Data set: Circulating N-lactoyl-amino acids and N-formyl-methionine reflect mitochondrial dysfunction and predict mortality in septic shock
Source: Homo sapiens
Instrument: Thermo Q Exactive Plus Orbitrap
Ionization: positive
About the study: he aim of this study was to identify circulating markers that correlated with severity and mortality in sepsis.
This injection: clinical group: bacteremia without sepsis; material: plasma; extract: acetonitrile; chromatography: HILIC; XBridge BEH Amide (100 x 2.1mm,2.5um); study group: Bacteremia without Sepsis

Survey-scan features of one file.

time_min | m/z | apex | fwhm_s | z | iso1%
4.48 | 115.095 | 3.4e4 | 71 | - | -
4.48 | 71.060 | 3.1e4 | 17 | - | -
4.48 | 89.079 | 3.0e4 | 15 | - | -
4.48 | 201.160 | 2.9e4 | 12 | - | -
4.48 | 128.082 | 2.7e4 | 18 | - | -
4.48 | 215.103 | 2.6e4 | 5 | - | -
4.51 | 204.087 | 5.7e5 | 7 | 1 | 8
4.51 | 162.076 | 4.8e5 | 6 | - | -
4.51 | 206.040 | 3.1e5 | 5 | - | -
4.51 | 222.097 | 3.0e5 | 11 | - | -
4.51 | 75.055 | 2.5e5 | 80 | - | -
4.51 | 186.076 | 2.1e5 | 6 | - | -
4.51 | 120.102 | 1.7e5 | 7 | - | -
4.51 | 138.055 | 1.5e5 | 9 | - | -
4.51 | 99.067 | 9.8e4 | 51 | - | -
4.51 | 117.102 | 9.1e4 | 13 | - | -
4.51 | 73.076 | 7.4e4 | 30 | - | -
4.51 | 89.071 | 6.7e4 | 24 | - | -
4.51 | 263.056 | 6.0e4 | 13 | - | -
4.51 | 95.060 | 4.2e4 | 27 | - | -
4.51 | 192.102 | 3.7e4 | 6 | - | -
4.51 | 225.145 | 2.5e4 | 6 | - | -
4.53 | 184.058 | 4.5e5 | 5 | - | -
4.53 | 146.081 | 4.3e5 | 6 | - | -
4.53 | 230.139 | 1.2e5 | 7 | - | -
4.53 | 97.040 | 7.0e4 | 104 | - | -
4.53 | 334.137 | 4.3e4 | 11 | - | -
4.53 | 347.098 | 3.6e4 | 5 | - | -
4.53 | 277.071 | 2.6e4 | 13 | - | -
4.53 | 606.328 | 2.5e4 | 9 | - | -
4.55 | 114.055 | 6.3e5 | 7 | 1 | 6
4.55 | 301.038 | 5.6e5 | 4 | - | -
4.55 | 132.066 | 4.6e5 | 6 | - | -
4.55 | 104.102 | 4.5e5 | 16 | - | -
4.55 | 154.047 | 4.2e5 | 6 | - | -
4.55 | 168.063 | 3.4e5 | 6 | - | -
4.55 | 148.043 | 2.8e5 | 6 | - | -
4.55 | 177.988 | 2.3e5 | 5 | - | -
4.55 | 430.162 | 2.1e5 | 13 | 1 | 19
4.55 | 158.118 | 1.6e5 | 6 | - | -
